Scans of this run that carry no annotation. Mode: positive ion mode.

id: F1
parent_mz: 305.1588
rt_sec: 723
moz: [85.0995,107.0799,193.1569,206.8640,260.8946,285.2595,296.8405,303.1374,305.1557]
int: [16,8,9,8,12,12,12,100,94]

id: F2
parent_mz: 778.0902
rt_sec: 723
moz: [78.0426,79.0533,128.1014,132.1020,145.0560,171.9968,175.9894,183.9576,184.0733,195.1604,208.9197,233.1777,241.9443,243.9476,244.9346,246.9247,297.9320,299.2711,301.1199,317.9445,340.2672,355.9544,409.9413,431.9370,447.9611,449.9621,524.0988,561.9719,562.1196,579.9838,693.9930,694.8624,694.9836,736.0492,737.0401,758.8618]
int: [4,4,4,5,4,5,7,4,12,4,5,5,6,12,4,11,4,4,4,5,5,5,4,5,4,10,4,9,4,4,100,4,11,11,11,5]

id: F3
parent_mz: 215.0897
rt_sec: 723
moz: [83.0862,139.0177,215.0897]
int: [4,2,100]

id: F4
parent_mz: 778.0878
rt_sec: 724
moz: [87.0452,118.0911,151.9876,165.9199,178.9749,182.9655,184.0694,213.9686,220.9682,228.9118,231.9645,236.9605,243.1208,243.1543,243.9443,244.9316,246.9205,260.1671,261.9522,274.9772,315.9467,329.1967,338.7165,423.7609,427.9738,429.9530,449.9414,521.9691,542.9807,561.9821,581.9869,693.9911,694.9894,736.0375,737.0369,778.0801]
int: [8,5,4,4,4,4,4,4,4,5,4,4,4,4,10,7,11,4,4,7,5,4,4,5,4,6,4,4,4,11,5,100,13,19,6,7]

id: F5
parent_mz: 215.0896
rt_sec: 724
moz: [81.0739,121.0270,215.0896]
int: [2,2,100]

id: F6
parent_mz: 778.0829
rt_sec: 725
moz: [83.0853,117.0927,138.9781,152.9980,171.1219,175.0386,175.1357,178.1115,183.1481,184.0752,185.9474,212.9133,243.9407,244.9238,246.9244,255.9522,259.1483,261.9548,297.9409,315.9379,317.9387,327.2697,407.7275,429.9559,449.9554,521.9470,541.9652,561.9677,579.9781,693.9908,694.9956,695.9999,731.4493,736.0447,737.0354,778.0827]
int: [5,3,3,3,3,3,3,3,3,14,5,4,3,6,4,3,3,3,3,3,3,3,3,3,3,3,5,5,6,100,13,5,6,25,4,11]

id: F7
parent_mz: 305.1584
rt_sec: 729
moz: [89.0613,107.0722,115.0517,142.0748,153.1250,173.0475,192.8207,199.1704,200.1772,303.1404,305.1579]
int: [6,7,9,8,7,5,3,19,14,100,98]

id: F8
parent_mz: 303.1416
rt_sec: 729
moz: [82.0748,83.0810,85.1036,142.0513,157.0861,163.1436,171.0686,182.0808,240.8836,255.0764,301.1278,301.1839,303.1454]
int: [6,3,8,6,4,2,4,6,6,5,53,6,100]

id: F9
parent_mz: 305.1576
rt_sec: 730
moz: [86.1052,91.0550,137.9481,167.1412,199.1653,219.1273,242.8996,259.1218,287.2359,299.8955,303.1420,303.3091,305.1550]
int: [6,4,6,8,20,5,6,4,6,10,100,19,92]

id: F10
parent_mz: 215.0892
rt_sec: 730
moz: [81.0679,145.9513,154.1186,180.1424,196.1354,201.1264,215.0884]
int: [2,2,2,2,2,1,100]

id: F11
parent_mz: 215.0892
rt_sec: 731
moz: [113.0960,169.0457,197.1466,215.0887]
int: [2,2,1,100]

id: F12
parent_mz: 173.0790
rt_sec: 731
moz: [113.0921,130.0629,173.0806]
int: [5,7,100]

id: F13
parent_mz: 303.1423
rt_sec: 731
moz: [173.1274,177.1644,183.1106,199.1673,213.0719,222.1583,261.1630,301.0875,301.1288,303.1401]
int: [13,7,10,5,9,10,7,6,42,100]

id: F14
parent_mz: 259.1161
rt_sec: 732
moz: [111.0452,180.1279,188.0783,240.2715,257.1003,259.1151]
int: [2,1,2,2,3,100]

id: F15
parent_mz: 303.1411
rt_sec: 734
moz: [100.1109,131.0631,151.9878,162.9003,176.1485,199.1672,257.1000,301.1251,301.1693,303.1394]
int: [10,10,10,6,9,9,4,74,7,100]

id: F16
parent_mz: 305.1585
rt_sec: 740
moz: [118.9718,157.0750,162.1135,232.1731,262.8364,295.7192,303.1044,303.1382,303.2856,305.1571]
int: [8,6,10,10,9,8,13,71,7,100]

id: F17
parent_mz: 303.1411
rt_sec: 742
moz: [87.0430,88.0794,129.0735,161.9071,162.9065,188.1654,231.1349,243.0221,301.0399,301.1259,303.1400]
int: [13,19,8,8,10,5,13,11,7,42,100]

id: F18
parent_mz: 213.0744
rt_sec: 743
moz: [96.0532,154.0961,188.9213,190.9654,195.1201,213.0726]
int: [5,8,9,10,13,100]

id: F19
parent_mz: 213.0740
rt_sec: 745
moz: [96.0831,125.0462,167.1438,195.1163,206.0891,213.0739]
int: [6,5,5,16,8,100]

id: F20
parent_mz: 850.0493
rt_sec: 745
moz: [125.0022,133.9831,144.0263,175.9895,203.9555,235.9662,236.9643,243.9444,245.9372,246.9248,248.9007,254.9711,284.8171,299.9252,317.9374,319.9345,321.9244,336.1362,339.9457,352.9839,359.9461,411.9432,451.9372,517.9724,523.4613,523.9529,543.9635,655.9820,675.9807,677.0085,694.0071,694.9221,807.9979,809.0060,810.0101,850.0494]
int: [4,5,4,3,3,4,4,3,17,16,2,3,3,7,5,8,3,2,2,2,2,7,3,3,2,4,4,5,7,5,3,3,100,23,3,16]

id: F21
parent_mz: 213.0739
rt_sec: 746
moz: [81.0680,109.1023,130.1237,133.0840,149.9424,195.1201,213.0746]
int: [8,6,8,8,6,23,100]

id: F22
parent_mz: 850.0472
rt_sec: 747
moz: [75.0471,166.0289,175.9865,183.9554,185.9541,188.9295,212.9156,215.9761,232.9321,241.9426,243.9403,245.9377,246.9192,247.9346,248.9157,266.9317,269.9382,299.9301,319.9352,320.9332,359.9552,389.9382,452.9333,523.9500,531.7639,544.9627,563.9579,583.9797,655.9716,675.9736,677.0274,693.9831,807.9984,808.9988,810.0046,850.0504]
int: [2,2,3,3,6,2,4,3,4,4,6,15,6,4,4,4,4,5,3,2,5,2,2,3,2,2,3,4,5,9,3,3,100,20,3,9]

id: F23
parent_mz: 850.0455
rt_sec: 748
moz: [120.0802,137.9949,148.9622,155.0038,155.9798,167.9379,171.9928,175.9933,191.9987,212.9163,227.9279,228.9103,232.9229,234.9561,245.9430,246.9214,247.9293,250.9125,254.9651,265.9430,299.9237,379.0227,391.9370,432.9290,523.9487,543.9828,544.9520,583.9807,675.9763,693.9773,766.5947,807.8597,807.9979,809.0052,809.9849,850.0421]
int: [3,3,3,3,3,6,4,5,3,6,4,4,3,3,8,6,4,3,4,5,5,3,3,3,3,3,4,4,17,3,3,3,100,14,3,17]

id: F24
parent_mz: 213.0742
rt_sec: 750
moz: [89.0573,95.0871,128.0647,155.9735,167.9429,168.1425,172.9572,177.0065,183.9048,195.1226,210.9282,211.1447,213.0718]
int: [3,3,4,4,2,4,4,4,4,9,7,4,100]

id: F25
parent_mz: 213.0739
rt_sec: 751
moz: [88.0466,133.0808,149.9393,151.1505,162.0062,177.0947,184.0047,195.0964,195.1247,213.0728]
int: [4,3,2,4,2,3,3,3,12,100]

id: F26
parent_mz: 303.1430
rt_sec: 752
moz: [181.9091,185.0400,216.0076,220.8736,235.1846,244.8617,246.0135,255.0857,274.9071,278.1792,299.1718,301.1272,301.2024]
int: [21,25,23,20,26,31,27,26,21,15,32,100,19]

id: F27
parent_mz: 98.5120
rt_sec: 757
moz: [86.0079,87.0048,95.0110,96.0093]
int: [5,15,7,100]

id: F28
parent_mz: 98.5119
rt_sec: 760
moz: [77.9982,86.0059,87.0033,88.0219,88.9939,90.9439,95.0084,95.0626,96.0085,96.0850]
int: [5,13,96,5,2,4,8,5,100,2]

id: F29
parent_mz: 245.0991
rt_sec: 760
moz: [193.9128,203.9245,222.9794,226.1799,226.2158,245.0997]
int: [6,10,9,7,8,100]

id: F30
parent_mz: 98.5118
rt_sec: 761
moz: [74.9512,86.0067,87.0033,96.0090]
int: [3,5,72,100]

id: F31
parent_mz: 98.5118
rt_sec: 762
moz: [77.9995,87.0031,87.0841,87.1114,89.9460,95.0080,95.9690,96.0092,97.0106]
int: [4,57,5,4,4,7,4,100,3]

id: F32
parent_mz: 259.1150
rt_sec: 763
moz: [117.0871,126.0562,131.9787,160.9628,176.9881,194.1413,213.0715,231.2491,237.9446,253.8843,256.8874,259.1163]
int: [2,3,3,3,2,2,3,1,2,1,2,100]

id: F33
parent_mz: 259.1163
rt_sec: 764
moz: [96.9534,113.9667,123.1060,139.8303,146.0553,166.9784,178.9194,209.8902,210.9010,214.9366,218.9325,225.0621,235.9557,237.9408,259.1162]
int: [2,3,2,2,3,1,2,2,2,2,1,2,1,1,100]

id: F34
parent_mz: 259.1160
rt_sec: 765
moz: [134.9973,149.9799,163.9754,172.9521,172.9888,204.1360,208.8852,223.9654,235.8895,245.1580,259.1154]
int: [2,2,3,2,2,2,1,2,3,3,100]

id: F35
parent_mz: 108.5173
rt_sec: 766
moz: [76.9719,77.9956,86.0060,87.0039,87.0980,88.0035,90.9487,94.0100,95.0117,96.0098,97.0111,98.0161,104.0185,105.0139,106.0129,107.0118]
int: [9,8,33,86,5,11,16,8,40,100,42,17,22,25,30,17]

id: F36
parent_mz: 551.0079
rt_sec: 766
moz: [74.9340,95.0094,113.9638,115.9625,117.9601,131.9757,133.9714,134.9710,149.9831,151.9817,185.9519,202.9635,245.9355,247.9313,248.9209,250.9096,299.9263,321.9282,424.9823,431.4998,431.9480,453.9481,454.9306,470.9848,472.4825,480.9943,526.9897,527.4932,527.9957,528.4922,528.9901,537.0014,537.5013,537.9946,538.4979,539.5225]
int: [10,19,12,40,9,16,100,11,9,33,11,11,12,46,10,12,10,10,9,15,10,9,11,11,10,33,51,11,37,10,22,42,15,22,10,10]

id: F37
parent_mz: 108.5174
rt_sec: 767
moz: [74.9402,79.9362,87.0040,87.0505,94.9755,95.0093,95.0683,96.0070,97.0079,98.0167,99.9492,104.0152,105.0119,106.0144]
int: [9,11,9,5,3,54,4,100,10,10,8,17,32,25]

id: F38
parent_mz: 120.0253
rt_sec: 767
moz: [77.9328,78.9847,89.0020,94.0140,97.0145,99.9477,102.9518,106.0160,107.0156,108.9615,116.9725,117.9315,117.9743]
int: [75,44,60,72,66,50,57,100,50,63,44,24,72]

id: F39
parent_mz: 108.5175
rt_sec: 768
moz: [78.0066,85.9475,86.0076,87.0045,87.0553,92.9466,93.8793,95.0104,96.0094,97.0103,98.0104,99.9462,103.9563,104.0173,105.0154,106.0147,107.0153]
int: [18,8,36,100,15,9,8,66,75,93,32,9,14,21,50,88,4]

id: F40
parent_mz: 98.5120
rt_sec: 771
moz: [78.0003,86.9371,87.0036,87.9703,88.0036,89.0043,90.9484,92.9478,95.0115,96.0090,96.0838,97.0095]
int: [3,2,73,3,14,3,6,7,4,100,2,90]

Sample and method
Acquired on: maXis
Study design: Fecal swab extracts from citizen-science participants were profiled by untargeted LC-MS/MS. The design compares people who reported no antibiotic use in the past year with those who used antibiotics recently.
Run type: blank
Method: RP C18 LC-MS/MS positive, maXis qTOF
Dataset: AMG 500 antibiotics 09222016
Accession: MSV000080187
